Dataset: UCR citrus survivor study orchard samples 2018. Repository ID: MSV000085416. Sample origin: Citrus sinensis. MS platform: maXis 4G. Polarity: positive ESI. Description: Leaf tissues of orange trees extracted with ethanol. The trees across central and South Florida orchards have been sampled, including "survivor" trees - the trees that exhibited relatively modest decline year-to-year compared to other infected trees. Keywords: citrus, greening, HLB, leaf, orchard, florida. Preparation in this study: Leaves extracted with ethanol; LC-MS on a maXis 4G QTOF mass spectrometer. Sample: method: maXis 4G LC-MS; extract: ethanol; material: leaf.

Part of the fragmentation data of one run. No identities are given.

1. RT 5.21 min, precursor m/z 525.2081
(123.043 0.118)
(147.041 0.104)
(159.102 0.102)
(168.085 0.155)
(169.087 0.111)
(180.081 0.114)
(200.074 0.121)
(212.145 0.141)
(223.110 0.164)
(227.035 0.134)
(231.054 0.146)
(231.079 0.104)
(252.070 0.171)
(257.087 0.107)
(265.082 0.137)
(267.095 0.125)
(268.061 0.136)
(268.100 0.109)
(282.144 0.121)
(294.080 0.189)
(296.145 0.109)
(302.097 0.134)
(321.150 0.634)
(379.107 0.189)
(395.102 0.125)
(407.211 0.137)
(425.111 0.120)
(425.234 0.170)
(440.179 0.130)
(457.151 0.152)
(471.157 0.243)
(472.164 0.111)
(492.212 0.116)
(506.232 0.112)
(523.205 0.200)
(525.212 1.000)

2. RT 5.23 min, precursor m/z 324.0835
(77.039 0.039)
(147.037 0.049)
(165.070 0.043)
(174.068 0.039)
(183.078 0.065)
(185.061 0.072)
(189.130 0.048)
(195.099 0.043)
(198.064 0.042)
(199.035 0.042)
(201.053 0.079)
(203.033 0.057)
(211.078 0.063)
(213.052 0.078)
(215.070 0.049)
(215.105 0.073)
(217.048 0.065)
(222.116 0.038)
(227.069 0.077)
(228.051 0.041)
(229.099 0.088)
(239.073 0.151)
(241.051 0.088)
(243.060 0.068)
(255.063 0.296)
(256.075 0.079)
(271.094 0.132)
(281.078 0.080)
(285.109 0.257)
(296.020 0.051)
(297.056 0.038)
(297.111 0.243)
(303.079 0.060)
(306.057 0.039)
(322.140 0.153)
(324.085 1.000)

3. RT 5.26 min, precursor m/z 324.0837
(117.863 0.032)
(121.098 0.034)
(131.048 0.049)
(133.065 0.047)
(134.094 0.034)
(137.061 0.088)
(155.083 0.036)
(157.064 0.045)
(163.075 0.095)
(163.147 0.036)
(177.085 0.027)
(194.074 0.034)
(202.090 0.030)
(202.167 0.029)
(203.034 0.031)
(205.044 0.027)
(213.054 0.037)
(217.056 0.027)
(225.091 0.037)
(229.083 0.042)
(235.073 0.029)
(239.069 0.163)
(241.049 0.047)
(242.058 0.030)
(253.084 0.061)
(255.064 0.056)
(256.070 0.054)
(259.095 0.030)
(270.090 0.058)
(271.096 0.124)
(281.075 0.064)
(285.108 0.086)
(286.143 0.028)
(297.115 0.156)
(314.074 0.032)
(324.086 1.000)

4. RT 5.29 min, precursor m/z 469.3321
(175.039 0.046)
(213.056 0.045)
(229.086 1.000)
(230.089 0.155)
(469.334 0.101)

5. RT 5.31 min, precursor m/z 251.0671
(181.058 0.005)
(196.077 0.005)
(251.068 1.000)

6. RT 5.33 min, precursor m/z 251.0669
(134.058 0.016)
(251.068 1.000)

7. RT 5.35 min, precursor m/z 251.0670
(134.058 0.008)
(251.068 1.000)

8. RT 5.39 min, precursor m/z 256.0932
(91.108 0.052)
(99.081 0.090)
(105.033 0.069)
(147.046 0.051)
(149.150 0.041)
(168.079 0.041)
(171.799 0.044)
(173.059 0.091)
(174.033 0.072)
(174.061 0.053)
(177.053 0.132)
(183.041 0.062)
(184.059 0.072)
(189.054 0.251)
(189.943 0.049)
(191.042 0.053)
(198.065 0.091)
(199.070 0.050)
(201.052 0.234)
(203.036 0.057)
(205.048 0.228)
(211.094 0.044)
(213.049 0.043)
(215.075 0.073)
(215.103 0.047)
(216.041 0.074)
(217.048 0.136)
(226.057 0.045)
(227.072 0.479)
(228.079 0.094)
(229.048 0.893)
(231.064 0.059)
(231.101 0.065)
(243.060 0.090)
(244.070 0.185)
(256.092 1.000)

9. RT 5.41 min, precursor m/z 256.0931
(105.032 0.076)
(133.061 0.081)
(133.098 0.113)
(144.079 0.201)
(149.126 0.059)
(155.082 0.066)
(161.057 0.238)
(172.070 0.081)
(173.054 0.098)
(174.034 0.099)
(177.053 0.091)
(181.058 0.062)
(181.097 0.062)
(183.050 0.058)
(187.036 0.152)
(189.051 0.256)
(199.079 0.102)
(201.053 0.206)
(202.026 0.061)
(202.087 0.076)
(203.022 0.058)
(205.048 0.473)
(213.050 0.062)
(215.031 0.076)
(216.072 0.070)
(217.047 0.407)
(219.064 0.088)
(226.063 0.082)
(227.069 0.404)
(229.048 1.000)
(229.081 0.062)
(231.063 0.059)
(237.100 0.075)
(243.067 0.227)
(244.074 0.259)
(256.097 0.149)

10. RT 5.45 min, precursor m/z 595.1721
(121.027 0.089)
(213.054 0.173)
(229.085 0.496)
(255.052 0.131)
(257.065 0.130)
(259.095 0.086)
(265.048 0.118)
(266.075 0.118)
(268.061 0.199)
(280.102 0.084)
(285.043 0.112)
(293.066 0.205)
(294.075 0.171)
(295.117 0.162)
(308.091 0.444)
(309.096 0.099)
(323.115 0.918)
(324.123 1.000)
(325.126 0.178)
(340.087 0.145)
(365.106 0.577)
(366.166 0.357)
(367.116 0.436)
(367.168 0.145)
(368.124 0.129)
(368.149 0.119)
(369.126 0.083)
(370.086 0.427)
(371.102 0.089)
(372.106 0.166)
(373.101 0.160)
(379.091 0.342)
(478.130 0.086)
(481.192 0.099)
(484.122 0.129)
(595.171 0.434)

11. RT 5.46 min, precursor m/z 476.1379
(175.039 0.150)
(215.069 0.042)
(229.085 0.499)
(230.088 0.052)
(251.068 1.000)
(252.070 0.080)
(257.065 0.067)
(266.070 0.087)
(267.100 0.079)
(269.079 0.156)
(285.111 0.080)
(315.233 0.087)
(371.105 0.223)
(372.108 0.047)
(380.109 0.056)
(455.147 0.049)

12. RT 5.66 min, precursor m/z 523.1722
(229.087 0.009)
(294.077 0.011)
(303.099 0.018)
(304.099 0.008)
(323.204 0.006)
(399.081 0.006)
(451.178 0.006)
(459.116 0.007)
(475.113 0.007)
(485.182 0.018)
(489.133 0.017)
(490.131 0.011)
(505.164 0.138)
(506.166 0.054)
(507.174 0.007)
(520.203 0.029)
(521.136 0.007)
(521.205 0.012)
(523.172 1.000)
